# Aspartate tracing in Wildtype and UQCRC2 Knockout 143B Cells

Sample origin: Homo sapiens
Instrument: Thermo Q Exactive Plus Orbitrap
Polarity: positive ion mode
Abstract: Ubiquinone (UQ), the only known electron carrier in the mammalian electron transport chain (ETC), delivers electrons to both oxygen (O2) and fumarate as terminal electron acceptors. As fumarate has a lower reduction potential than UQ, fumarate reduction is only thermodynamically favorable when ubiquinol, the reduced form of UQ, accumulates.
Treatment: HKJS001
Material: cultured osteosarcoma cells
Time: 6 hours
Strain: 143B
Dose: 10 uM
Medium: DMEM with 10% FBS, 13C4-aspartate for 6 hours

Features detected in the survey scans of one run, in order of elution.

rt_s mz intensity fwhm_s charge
269 242.175 4.3e4 20 -
269 217.107 4.3e4 27 -
271 258.170 2.2e5 19 -
271 156.102 1.6e5 52 -
271 264.081 1.1e5 35 -
271 98.024 7.0e4 33 -
271 220.094 6.7e4 27 -
271 663.452 4.3e4 140 -
271 255.231 4.3e4 39 -
271 235.205 4.2e4 20 -
271 124.040 3.8e4 32 -
272 220.100 1.6e5 26 -
272 220.143 1.1e5 25 -
272 150.128 6.8e4 83 -
272 184.093 4.3e4 14 -
272 195.138 4.3e4 45 -
272 226.125 4.2e4 7 -
274 170.165 1.1e5 6 -
274 245.117 8.5e4 26 -
274 244.104 8.4e4 20 -
274 225.196 7.6e4 231 -
274 168.102 5.9e4 217 -
274 256.175 4.7e4 33 -
275 220.135 1.5e5 20 -
275 220.012 8.3e4 25 -
275 115.087 8.1e4 27 -
275 492.272 6.6e4 22 -
275 206.067 6.4e4 176 -
275 462.214 4.5e4 10 -
275 147.080 4.1e4 12 -
275 758.567 3.7e4 10 -
277 157.170 2.2e5 52 -
277 116.034 1.4e5 25 -
277 323.095 7.7e4 17 -
277 184.133 5.2e4 19 -
277 167.154 4.8e4 9 -
277 338.341 4.7e4 30 -
277 186.221 4.4e4 9 -
277 165.102 3.6e4 13 -
277 124.041 3.2e4 14 -
278 241.154 1.9e5 46 -
278 447.213 1.4e5 23 -
278 112.076 6.9e4 85 -
278 152.100 6.6e4 92 -
278 352.305 6.5e4 25 -
278 109.076 6.3e4 22 -
278 611.184 6.2e4 38 -
278 319.222 5.7e4 20 -
278 283.114 4.9e4 29 -
278 129.070 3.9e4 30 -
280 461.210 1.7e5 23 -
280 127.087 7.9e4 209 -
280 469.196 7.8e4 19 -
280 483.192 6.5e4 23 -
281 174.112 2.1e5 32 -
281 160.097 1.3e5 26 -
281 240.143 8.8e4 282 -
281 137.046 7.7e4 26 -
281 220.149 7.2e4 35 -
281 146.117 7.1e4 33 -
281 253.216 6.5e4 94 -
281 271.226 4.8e4 36 -
281 495.147 3.4e4 7 -
282 198.087 1.8e5 19 -
282 220.084 1.2e5 17 -
282 220.154 8.9e4 20 -
282 461.196 5.4e4 26 -
282 346.073 5.0e4 27 -
284 453.187 2.0e5 29 -
284 120.076 1.8e5 12 -
284 325.153 1.7e5 16 -
284 220.097 1.6e5 25 -
284 215.139 9.9e4 26 -
284 136.048 7.5e4 10 -
284 227.139 7.2e4 41 -
284 192.102 5.5e4 38 -
284 176.143 5.5e4 175 -
284 260.193 5.3e4 134 -
284 268.138 5.0e4 9 -
284 125.082 3.3e4 17 -
284 122.096 3.0e4 13 -
285 72.045 1.3e5 22 -
285 115.063 1.2e5 17 -
285 237.087 7.2e4 20 -
285 206.139 6.3e4 59 -
285 222.148 5.7e4 77 -
285 115.054 5.3e4 30 -
285 151.086 5.0e4 169 -
285 217.118 4.4e4 22 -
285 164.067 4.3e4 13 -
285 206.154 3.9e4 29 -
285 76.076 3.8e4 10 -
287 121.065 1.0e5 20 -
287 229.154 5.9e4 14 -
287 746.603 5.0e4 13 -
287 199.185 4.5e4 12 -
287 276.126 4.0e4 16 -
287 120.092 4.0e4 12 -
287 201.112 3.7e4 13 -
288 93.070 1.5e5 14 -
288 161.111 5.4e4 159 -
288 118.123 5.0e4 16 -
288 128.143 4.9e4 217 -
288 79.055 4.9e4 13 -
288 156.077 4.8e4 14 -
288 109.065 4.3e4 12 -
288 782.566 4.1e4 19 -
288 137.071 4.1e4 13 -
290 144.081 2.0e5 14 -
290 383.217 9.8e4 282 -
290 387.084 8.3e4 13 -
290 404.217 7.2e4 13 -
290 183.095 6.0e4 30 -
290 353.116 5.6e4 26 -
290 407.166 5.5e4 12 -
290 147.080 5.2e4 51 -
290 139.086 5.1e4 20 -
290 258.196 4.8e4 13 -
290 212.064 4.4e4 36 -
290 324.216 4.4e4 36 -
290 134.071 4.4e4 17 -
290 274.216 4.0e4 26 -
291 158.117 2.2e5 19 -
291 102.047 1.8e5 12 -
291 167.083 1.7e5 16 -
291 237.163 1.4e5 17 -
291 172.097 1.1e5 77 -
291 168.069 1.1e5 151 -
291 213.138 8.1e4 29 -
291 148.076 8.0e4 22 -
291 188.068 6.8e4 10 -
291 217.027 5.9e4 9 -
291 261.121 5.9e4 106 -
291 170.154 5.8e4 279 -
291 92.058 4.4e4 27 -
291 174.124 4.4e4 23 -
291 77.039 4.3e4 13 -
291 97.040 3.6e4 9 -
293 190.086 1.9e5 16 -
293 119.073 1.2e5 12 -
293 536.394 1.0e5 14 1
293 548.296 6.2e4 14 -
293 212.164 3.9e4 22 -
293 282.279 3.9e4 41 -
293 394.189 3.7e4 17 -
293 389.079 3.6e4 7 -
294 210.050 2.5e5 20 -
294 212.081 9.1e4 17 -
294 421.137 8.8e4 13 -
294 400.243 8.0e4 283 -
294 294.154 6.9e4 22 -
294 536.164 6.4e4 187 -
294 120.094 6.2e4 17 -
294 229.082 5.4e4 22 -
294 399.143 5.0e4 14 -
294 217.106 4.7e4 10 -
294 170.081 4.4e4 17 -
294 787.602 4.4e4 10 -
294 177.127 4.0e4 32 -
294 200.128 3.9e4 38 -
295 423.182 1.9e5 49 -
295 200.092 9.1e4 22 -
295 518.213 9.0e4 12 -
295 409.066 8.2e4 12 -
295 171.157 6.7e4 43 -
295 216.123 6.7e4 22 -
295 157.133 6.5e4 46 -
295 244.063 6.4e4 16 -
295 758.567 5.4e4 19 -
295 198.128 4.8e4 46 -
295 284.961 4.7e4 28 -
295 340.393 4.0e4 30 -
295 124.039 3.8e4 17 -
295 82.066 3.6e4 13 -
297 178.086 1.1e5 30 -
297 105.045 6.9e4 201 -
297 176.093 4.9e4 20 -
297 213.112 4.7e4 41 -
297 226.024 4.6e4 17 -
297 788.612 4.3e4 22 -
297 391.283 4.0e4 36 -
297 98.097 3.7e4 10 -
298 446.167 9.8e4 57 -
298 144.065 9.2e4 35 -
298 171.143 5.0e4 12 -
298 286.958 4.1e4 30 -
298 186.222 3.9e4 29 -
298 405.199 3.7e4 13 -
298 215.102 3.6e4 7 -
300 345.086 2.2e5 22 1
300 132.089 9.0e4 225 -
300 151.075 5.7e4 46 -
300 89.073 4.9e4 15 -
300 90.018 4.8e4 32 -
300 544.456 4.7e4 49 -
300 249.184 4.3e4 16 -
300 242.175 3.9e4 28 -
300 95.049 3.1e4 12 -
301 156.065 1.1e5 20 -
301 163.075 1.0e5 234 -
301 149.096 6.3e4 371 -
301 132.066 5.9e4 100 -
301 201.123 3.1e4 26 -
303 208.064 6.8e4 22 -
303 280.096 5.3e4 30 -
303 194.154 4.4e4 30 -
303 195.138 4.0e4 26 -
303 295.226 4.0e4 20 -
303 393.296 3.7e4 10 -
304 139.098 1.5e5 13 -
304 212.033 4.1e4 9 -
304 543.339 4.1e4 16 -
304 116.962 3.7e4 23 -
304 150.055 3.1e4 16 -
306 128.953 4.8e4 9 -
306 268.139 3.6e4 23 -
306 231.133 3.3e4 15 -
306 134.060 2.8e4 12 -
307 120.102 1.1e5 33 -
307 262.165 1.0e5 22 -
307 126.066 6.5e4 35 -
307 201.112 3.5e4 9 -
307 760.218 3.4e4 15 -
307 352.305 3.3e4 29 -
309 141.066 2.4e5 16 -
309 115.123 4.1e4 35 -
309 127.075 2.9e4 9 -
310 115.061 5.2e4 12 -
310 429.278 3.7e4 13 -
310 197.117 3.5e4 15 -
310 255.195 2.6e4 17 -
311 304.190 4.2e4 25 -
311 127.073 3.7e4 19 -
311 287.080 2.9e4 7 -
313 183.113 6.9e4 22 -
313 75.094 4.2e4 19 -
313 195.088 3.6e4 19 -
313 366.210 3.3e4 15 -
313 129.066 3.3e4 20 -
314 335.279 4.3e4 25 -
314 242.284 3.9e4 19 -
314 332.185 3.6e4 26 -
314 159.157 3.1e4 22 -
314 155.070 3.0e4 15 -
316 94.065 9.3e4 30 -
316 140.070 7.7e4 26 -
316 270.074 7.1e4 32 -
316 122.081 5.0e4 52 -
316 212.164 3.7e4 15 -
316 199.096 3.6e4 25 -
316 137.025 3.1e4 23 -
316 122.071 2.7e4 20 -
317 212.105 2.3e5 164 -
317 203.102 1.7e5 19 -
317 209.092 1.5e5 16 -
317 137.046 1.5e5 17 -
317 193.095 1.4e5 77 -
317 186.076 1.2e5 17 -
317 260.124 5.8e4 15 -
317 173.156 4.1e4 32 -
317 251.185 3.6e4 17 -
319 416.260 1.5e5 17 -
319 326.192 1.1e5 20 -
319 171.144 9.5e4 16 -
319 209.068 7.5e4 22 -
319 132.094 7.4e4 36 -
319 703.573 7.0e4 28 -
319 387.153 6.1e4 29 -
319 422.183 5.3e4 33 -
319 343.093 5.0e4 25 -
319 348.174 3.5e4 14 -
319 787.601 3.3e4 13 -
320 370.233 1.2e5 38 -
320 192.065 1.1e5 15 -
320 222.116 8.5e4 43 -
320 438.242 6.2e4 23 -
320 132.111 5.0e4 14 -
320 332.145 5.0e4 12 -
320 746.603 4.7e4 22 -
320 210.079 4.5e4 36 -
320 530.203 4.4e4 13 -
320 685.202 3.9e4 23 -
320 104.037 3.5e4 19 -
320 274.216 3.3e4 14 -
320 149.026 3.3e4 7 -
320 329.142 3.1e4 17 -
320 192.175 3.0e4 13 -
322 161.096 9.8e4 304 -
322 245.149 4.1e4 16 -
322 214.159 3.9e4 19 -
322 782.567 3.7e4 6 -
323 132.106 2.0e5 14 -
323 228.098 1.8e5 19 -
323 212.103 1.7e5 64 -
323 144.102 1.6e5 25 -
323 132.117 6.3e4 9 -
323 221.092 6.3e4 20 -
323 229.235 4.8e4 49 -
323 417.262 4.6e4 14 -
323 330.073 3.9e4 13 -
324 212.084 2.5e5 101 -
324 213.094 1.8e5 154 -
324 461.138 9.7e4 59 -
324 267.195 5.6e4 62 -
324 173.128 5.1e4 33 -
324 505.220 4.9e4 10 -
324 226.107 3.8e4 26 -
324 735.570 3.6e4 9 -
324 134.060 2.9e4 10 -
326 176.066 2.2e5 28 -
326 190.107 2.0e5 138 -
326 272.147 5.9e4 35 -
326 132.112 5.7e4 9 -
326 156.077 5.3e4 89 -
326 147.055 5.2e4 35 -
326 706.536 5.0e4 16 -
326 226.180 4.6e4 14 -
326 124.041 4.3e4 23 -
326 227.154 3.1e4 12 -
327 183.185 2.5e5 13 -
327 156.158 1.6e5 33 -
327 133.076 1.5e5 9 -
327 204.112 1.4e5 7 -
327 341.098 1.1e5 30 -
327 157.061 1.1e5 12 -
327 212.109 9.8e4 62 -
327 365.159 9.5e4 28 -
327 758.567 5.5e4 32 -
327 124.112 5.1e4 214 -
327 212.116 4.7e4 38 -
327 788.612 4.3e4 25 -
329 158.081 7.3e4 84 -
329 171.142 5.4e4 45 -
329 447.160 5.2e4 25 -
329 421.199 5.0e4 30 -
330 85.029 1.6e5 17 -
330 150.112 5.7e4 154 -
330 105.954 4.0e4 17 -
330 246.145 3.9e4 17 -
330 111.081 3.3e4 10 -
332 76.076 1.9e5 14 -
332 145.049 9.1e4 22 -
332 143.154 7.6e4 35 -
332 205.121 6.4e4 13 -
332 143.118 6.2e4 20 -
332 286.958 4.5e4 9 -
332 116.962 4.0e4 10 -
332 223.169 3.4e4 9 -
333 300.120 6.4e4 14 -
333 210.112 4.7e4 61 -
333 209.154 4.5e4 44 -
333 165.102 4.5e4 32 -
333 177.127 3.8e4 7 -
333 164.070 3.7e4 14 -
335 185.111 2.0e5 12 -
335 236.124 1.4e5 32 -
335 156.050 6.5e4 147 -
335 260.193 6.1e4 10 -
335 308.279 5.7e4 183 -
335 192.102 4.7e4 25 -
335 249.185 4.5e4 28 -
335 268.139 4.3e4 14 -
335 201.112 3.9e4 17 -
335 75.094 3.5e4 13 -
335 165.091 3.4e4 16 -
336 152.057 9.4e4 9 -
336 118.080 7.5e4 17 -
336 112.051 3.6e4 9 -
338 319.116 1.8e5 32 -
338 201.087 1.3e5 22 -
338 132.095 1.1e5 29 -
338 321.111 7.0e4 30 -
338 503.413 6.1e4 38 -
338 115.076 5.3e4 22 -
338 104.037 4.3e4 13 -
338 89.073 3.3e4 17 -
339 106.086 1.4e5 25 -
339 202.071 1.3e5 17 -
339 257.053 1.2e5 16 -
339 139.112 5.2e4 51 -
339 161.132 4.5e4 94 -
339 141.983 4.1e4 44 -
339 198.087 3.9e4 12 -
340 118.082 2.0e5 7 -
340 80.050 1.8e5 29 -
340 514.312 9.3e4 19 -
340 90.055 6.3e4 12 -
340 119.093 5.1e4 14 -
340 601.333 4.6e4 19 -
340 186.149 4.5e4 64 -
342 261.088 2.1e5 14 -
342 502.410 1.9e5 38 -
342 414.208 8.4e4 9 -
342 161.111 6.1e4 45 -
342 149.020 4.3e4 17 -
342 99.056 4.2e4 65 -
342 118.123 4.1e4 29 -
343 277.061 1.2e5 16 -
343 298.154 8.9e4 16 -
343 118.095 4.7e4 10 -
